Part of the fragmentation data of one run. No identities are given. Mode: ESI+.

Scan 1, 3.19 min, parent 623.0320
"mass/charge","norm. int."
"623.0317","999"
"540.0038","881"
"477.9848","341"
"558.0146","263"
"393.9628","195"
"455.9828","177"
"475.9898","168"
"415.9652","103"
"413.9704","100"
"541.0060","86"
"331.9433","76"
"351.9507","76"
"289.9305","57"
"457.9789","50"

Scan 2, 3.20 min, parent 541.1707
"mass/charge","norm. int."
"541.1707","999"
"227.9858","694"
"229.9830","693"
"386.0305","291"
"388.0301","242"
"340.1308","240"
"354.1305","205"
"363.1400","187"
"518.1572","172"
"515.1882","153"
"532.1617","144"
"531.1656","137"
"532.6643","127"
"531.6634","113"
"421.1338","103"
"280.1010","99"
"258.0860","92"
"267.0912","88"
"533.2012","88"
"341.1246","86"
"477.1756","81"
"387.0341","78"
"331.1281","75"
"483.1345","74"
"519.1573","72"
"389.6511","72"
"332.1174","70"
"142.0616","67"
"289.1076","63"
"403.1219","63"
"518.6613","62"
"389.0351","61"
"516.1889","60"
"318.1190","59"
"120.0549","58"
"482.1304","57"

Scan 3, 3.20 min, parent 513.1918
"mass/charge","norm. int."
"170.0764","999"
"229.9853","646"
"227.9862","554"
"268.1163","422"
"215.1013","397"
"142.0636","391"
"114.0646","349"
"391.1883","220"
"224.0865","214"
"298.1432","211"
"243.0983","160"
"167.0615","153"
"409.1987","148"
"370.6952","145"
"356.6982","134"
"120.0564","121"
"373.0650","119"
"250.1044","119"
"149.0583","118"
"269.1212","117"
"179.0628","110"
"225.1046","104"
"375.0661","104"
"187.1049","98"
"220.1149","95"
"371.1975","95"
"361.6918","91"
"326.1415","91"
"203.0844","84"
"362.1869","83"
"171.0790","82"
"230.9862","81"
"198.0685","80"
"74.0277","69"
"300.1456","67"
"302.1613","67"

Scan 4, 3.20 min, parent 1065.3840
"mass/charge","norm. int."
"1065.3831","999"
"1063.3823","926"
"541.1680","56"
"541.6780","44"
"1021.3568","34"
"1045.3707","24"
"540.6761","24"
"540.1674","23"
"542.1758","18"
"1061.4258","14"
"644.0082","14"
"498.1022","13"
"1046.3809","13"
"637.1639","12"
"1047.3710","11"
"948.3050","11"
"1019.3798","10"

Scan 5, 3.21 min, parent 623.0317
"mass/charge","norm. int."
"623.0317","999"
"540.0038","964"
"477.9853","372"
"558.0148","315"
"455.9821","203"
"475.9898","191"
"393.9634","188"
"415.9661","140"
"413.9697","135"
"331.9437","125"
"541.0057","125"
"351.9503","75"
"457.9810","66"
"289.9304","64"
"269.9226","58"
"290.9152","51"
"478.9852","48"
"395.9596","44"
"287.9336","42"
"353.9466","41"
"333.9405","40"
"291.9262","38"

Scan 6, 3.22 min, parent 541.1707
"mass/charge","norm. int."
"541.1707","999"
"229.9841","585"
"227.9861","536"
"388.0312","298"
"386.0312","270"
"532.1666","237"
"519.1595","171"
"363.1382","157"
"531.1672","150"
"515.1890","149"
"331.1307","129"
"340.1322","128"
"354.1309","122"
"532.6656","116"
"280.0990","112"
"518.1636","111"
"421.1375","100"
"318.1179","97"
"267.0942","96"
"142.0625","90"
"477.1687","90"
"228.9881","89"
"531.6662","80"
"389.0412","69"
"289.1039","67"
"420.1509","67"
"356.0992","66"
"332.1199","64"
"491.1304","63"
"509.6582","63"
"230.9848","62"
"341.1240","60"
"518.6537","60"
"519.6594","57"
"474.1285","56"
"338.0958","55"

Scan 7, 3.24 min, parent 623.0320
"mass/charge","norm. int."
"623.0320","999"
"540.0035","854"
"558.0151","297"
"477.9857","296"
"475.9894","197"
"393.9635","188"
"455.9832","157"
"413.9716","118"
"415.9650","103"
"331.9443","102"
"541.0093","93"
"457.9794","65"
"351.9515","62"
"289.9307","55"
"333.9376","37"

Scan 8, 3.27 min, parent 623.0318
"mass/charge","norm. int."
"623.0317","999"
"540.0037","790"
"477.9853","296"
"558.0153","267"
"475.9893","189"
"393.9643","171"
"455.9807","152"
"541.0069","113"
"415.9670","112"
"413.9706","102"
"331.9433","74"
"351.9511","66"
"457.9791","57"
"289.9315","49"
"478.9835","41"
"287.9349","38"
"353.9478","35"
"373.9543","34"

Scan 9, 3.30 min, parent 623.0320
"mass/charge","norm. int."
"623.0315","999"
"540.0035","776"
"477.9863","284"
"558.0140","245"
"475.9904","173"
"393.9636","171"
"455.9825","162"
"413.9705","111"
"541.0054","99"
"415.9667","99"
"331.9435","85"
"351.9510","70"
"289.9306","53"
"457.9779","45"
"290.9153","38"
"353.9456","37"
"373.9548","36"
"333.9400","36"

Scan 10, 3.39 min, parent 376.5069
"mass/charge","norm. int."
"130.9773","999"
"148.9893","943"
"339.1858","483"
"331.2055","385"
"289.1343","366"
"98.9472","356"
"123.0597","333"
"294.8909","319"
"309.9948","319"
"250.9144","314"
"330.9055","314"

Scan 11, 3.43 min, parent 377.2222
"mass/charge","norm. int."
"377.2202","999"
"339.1808","157"
"148.9910","75"
"188.9005","75"
"331.2072","69"
"359.2097","55"
"130.9754","54"
"269.9190","54"
"331.9500","52"
"183.0960","51"
"145.0777","50"
"180.9086","49"
"329.9443","49"
"375.1994","49"
"266.9099","45"
"97.9389","45"

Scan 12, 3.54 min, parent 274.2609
"mass/charge","norm. int."
"274.2601","999"
"256.2513","188"
"88.0486","94"
"106.0582","63"
"84.9304","51"
"158.9041","30"
"102.0635","29"
"102.9425","29"
"176.9193","26"
"257.2587","25"
"167.0070","25"
"230.2336","22"
"186.9046","22"
"70.0327","21"
"99.9603","20"
"210.9295","19"

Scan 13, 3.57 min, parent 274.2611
"mass/charge","norm. int."
"274.2596","999"
"256.2493","231"
"88.0463","185"
"230.2327","72"
"106.0576","49"
"84.9291","46"
"158.9088","33"
"117.9710","32"
"188.9492","32"
"99.9594","29"
"130.9770","27"
"257.2474","26"
"176.9205","25"
"134.9871","18"
"70.0360","17"
"140.8920","17"

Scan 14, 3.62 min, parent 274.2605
"mass/charge","norm. int."
"274.2614","999"
"256.2467","193"
"88.0477","115"
"106.0600","76"
"102.0633","61"
"158.9066","40"
"130.9776","34"
"257.2582","34"
"140.8913","33"
"194.9314","33"
"230.9394","32"
"176.9145","28"
"131.0602","27"
"97.9622","26"
"232.9077","26"
"152.9243","24"
"156.9353","20"
"216.9024","20"
"156.9949","19"
"207.9705","19"
"154.9624","19"

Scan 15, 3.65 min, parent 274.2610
"mass/charge","norm. int."
"274.2605","999"
"256.2477","176"
"106.0571","84"
"84.9293","67"
"88.0456","57"
"102.0621","34"
"140.8940","33"
"174.8794","31"
"230.2350","31"
"194.9239","25"
"212.9285","24"
"158.9079","21"
"117.9719","19"

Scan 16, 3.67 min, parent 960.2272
"mass/charge","norm. int."
"644.0143","999"
"339.1830","523"
"341.2017","159"
"409.1994","98"
"646.0059","78"
"340.1869","75"
"342.1987","73"
"622.0280","58"
"513.6178","47"
"345.2265","45"
"90.9468","45"
"450.8820","44"

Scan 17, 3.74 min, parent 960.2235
"mass/charge","norm. int."
"644.0143","999"
"339.1849","455"
"341.2008","291"
"357.1963","91"
"340.1861","85"
"343.2074","80"
"645.0143","75"
"268.1102","62"
"409.2016","62"
"342.1999","55"
"158.9430","55"
"74.0286","49"

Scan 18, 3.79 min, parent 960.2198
"mass/charge","norm. int."
"644.0106","999"
"339.1855","405"
"341.1976","247"
"340.1860","124"
"343.2136","100"
"357.1955","94"
"409.2030","83"
"645.0050","74"
"646.0352","61"
"342.2016","54"
"826.8922","51"

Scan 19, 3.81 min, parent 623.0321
"mass/charge","norm. int."
"623.0318","999"
"540.0040","899"
"477.9846","331"
"558.0151","300"
"475.9900","187"
"393.9642","182"
"455.9825","157"
"415.9663","119"
"413.9699","116"
"541.0078","111"
"331.9431","98"
"351.9516","74"
"289.9310","57"
"269.9241","52"
"457.9782","45"
"329.9484","41"
"478.9872","40"
"395.9586","38"
"353.9470","38"

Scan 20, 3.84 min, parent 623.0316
"mass/charge","norm. int."
"623.0313","999"
"540.0037","860"
"477.9852","329"
"558.0151","282"
"393.9628","190"
"475.9898","185"
"455.9832","155"
"413.9697","118"
"415.9664","102"
"331.9432","100"
"541.0060","90"
"351.9507","71"
"289.9307","66"
"457.9794","51"
"269.9229","49"
"478.9816","40"
"353.9455","39"
"373.9557","38"
"329.9481","37"
"287.9356","37"

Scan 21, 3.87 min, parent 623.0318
"mass/charge","norm. int."
"623.0316","999"
"540.0040","777"
"477.9851","301"
"558.0146","269"
"393.9632","189"
"475.9890","177"
"455.9832","164"
"413.9702","122"
"415.9655","102"
"541.0082","98"
"331.9436","82"
"351.9505","77"
"457.9784","61"
"289.9308","58"
"353.9453","45"
"125.9662","36"

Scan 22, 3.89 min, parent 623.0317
"mass/charge","norm. int."
"623.0317","999"
"540.0037","912"
"477.9843","322"
"558.0153","279"
"393.9644","200"
"475.9886","190"
"455.9827","161"
"413.9699","120"
"331.9438","117"
"415.9662","113"
"541.0062","95"
"351.9504","79"
"289.9313","51"
"287.9351","51"
"457.9782","46"
"353.9457","41"
"373.9562","41"

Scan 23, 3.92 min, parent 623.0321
"mass/charge","norm. int."
"623.0318","999"
"540.0034","895"
"477.9850","324"
"558.0151","294"
"475.9890","193"
"393.9634","181"
"455.9834","168"
"415.9651","136"
"413.9692","122"
"331.9427","112"
"541.0058","112"
"351.9511","75"
"289.9308","59"
"457.9803","56"
"290.9141","48"
"373.9579","44"
"269.9231","40"
"395.9567","40"
"291.9255","40"
"353.9462","38"
"311.9377","37"

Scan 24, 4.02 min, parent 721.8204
"mass/charge","norm. int."
"528.2393","999"
"528.7425","787"
"629.2659","728"
"629.7698","450"
"620.7957","443"
"721.8186","442"
"613.2532","267"
"529.2411","161"
"623.8044","158"
"621.2932","139"
"613.7559","131"
"630.2691","107"
"706.3152","76"
"621.8001","74"
"469.6977","68"
"705.8027","66"
"577.2554","61"
"630.7714","61"
"208.0758","58"
"616.7609","55"
"643.2476","47"
"622.3032","46"
"431.1940","46"
"542.2278","42"
"622.0183","41"
"709.8199","40"
"570.7493","39"
"167.0158","38"
"140.0836","37"
"622.8077","37"
"262.9065","37"
"443.2204","34"
"529.7531","34"
"597.2552","34"

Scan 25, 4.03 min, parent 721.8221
"mass/charge","norm. int."
"528.2393","999"
"721.8192","701"
"629.2665","514"
"528.7408","511"
"629.7697","432"
"620.7974","267"
"529.2402","261"
"621.2979","203"
"630.2731","192"
"613.7527","189"
"623.8042","132"
"621.7989","126"
"613.2537","115"
"624.3000","113"
"622.0289","66"
"630.7579","64"
"614.7544","59"
"705.8116","58"
"530.2291","54"
"599.8030","51"
"469.7064","50"
"530.7450","45"
"624.8023","45"
"529.7431","44"
"708.8107","43"
"709.3204","42"
"382.6663","42"
"483.6905","41"
"590.7482","41"
"615.2944","41"
"555.2133","39"
"683.8021","37"
"616.7653","37"
"408.6740","35"
"417.2072","35"
"688.8435","33"

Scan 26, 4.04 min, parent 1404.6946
"mass/charge","norm. int."
"436.2391","999"
"334.1672","627"
"632.3657","474"
"168.0806","391"
"919.4182","353"
"519.2758","331"
"1184.6472","225"
"1355.6591","205"
"1354.6667","191"
"920.4133","190"
"140.0832","187"
"1185.6443","164"
"437.2420","147"
"749.3955","147"
"633.3672","134"
"408.2410","123"
"223.1267","119"
"436.1785","119"
"606.2070","119"
"243.1005","101"
"1186.6420","96"
"1356.6520","83"
"921.4295","81"
"1336.6466","75"
"447.2524","74"
"251.1262","71"
"520.2767","69"
"901.4039","62"
"902.4108","57"
"634.3765","56"
"1170.5601","54"
"409.2511","52"
"335.1643","50"
"836.3776","46"
"999.5401","46"
"1171.5555","43"

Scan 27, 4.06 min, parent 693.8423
"mass/charge","norm. int."
"140.0834","999"
"168.0808","822"
"334.1668","754"
"336.0957","322"
"186.0943","288"
"447.2569","207"
"70.0342","194"
"170.0743","193"
"436.2402","190"
"215.1005","189"
"318.0892","183"
"251.1221","175"
"368.1228","151"
"482.2787","146"
"223.1290","144"
"241.1383","144"
"335.1724","142"
"166.0631","139"
"481.1738","137"
"606.2104","109"
"664.3353","105"
"519.2796","102"
"451.2500","101"
"169.0867","97"
"678.3184","97"
"187.1027","92"
"175.0373","92"
"360.1911","92"
"432.7374","85"
"663.8220","80"
"396.1206","76"
"446.7299","76"
"571.2751","76"
"152.9991","71"
"465.2723","71"
"677.8243","68"

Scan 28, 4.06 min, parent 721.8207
"mass/charge","norm. int."
"528.2413","999"
"528.7432","716"
"721.8204","669"
"629.7650","648"
"629.2656","603"
"613.2532","408"
"529.2401","214"
"630.2667","161"
"620.7996","146"
"208.0773","88"
"614.2572","88"
"621.2997","84"
"708.8112","73"
"632.2709","69"
"644.0068","58"
"591.2609","56"
"614.7631","55"
"709.3234","54"
"599.2534","54"
"166.0634","52"
"519.2343","52"
"621.7950","51"
"623.8030","51"
"582.2552","51"
"598.7715","51"
"514.2471","50"
"591.7643","47"
"470.1967","46"
"530.7376","45"
"613.7560","45"
"622.2938","45"
"577.7519","44"
"708.1835","44"
"424.2094","43"
"531.7412","40"
"622.0278","39"

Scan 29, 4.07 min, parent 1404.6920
"mass/charge","norm. int."
"436.2379","999"
"168.0817","608"
"334.1671","591"
"632.3676","429"
"919.4135","423"
"437.2444","328"
"519.2784","309"
"1354.6537","254"
"1355.6632","214"
"1185.6292","200"
"140.0840","198"
"408.2421","145"
"606.2016","141"
"920.4205","137"
"436.1830","132"
"223.1251","126"
"1184.6545","113"
"607.2056","109"
"633.3718","95"
"520.2891","94"
"335.1673","80"
"1356.6492","79"
"901.3895","75"
"634.3712","73"
"1171.5496","73"
"447.2598","71"
"251.1211","70"
"749.3906","60"
"438.2477","59"
"731.3852","59"
"723.2759","57"
"243.1033","55"
"921.4224","54"
"241.1374","49"
"952.4483","49"
"1186.6392","48"

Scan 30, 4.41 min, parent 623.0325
"mass/charge","norm. int."
"623.0316","999"
"540.0037","778"
"477.9843","339"
"558.0136","258"
"475.9891","211"
"393.9634","187"
"455.9828","183"
"413.9696","118"
"415.9666","109"
"541.0061","97"
"331.9433","86"
"351.9511","78"
"290.9149","48"
"289.9310","48"
"457.9787","40"
"353.9452","40"
"269.9233","39"
"329.9472","38"
"395.9621","38"
"373.9543","37"
"333.9376","36"
"559.0157","36"

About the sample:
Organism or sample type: Cyanobacteria
Acquired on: maXis
Method: C18 reversed phase, ESI, maXis Q-TOF
Project: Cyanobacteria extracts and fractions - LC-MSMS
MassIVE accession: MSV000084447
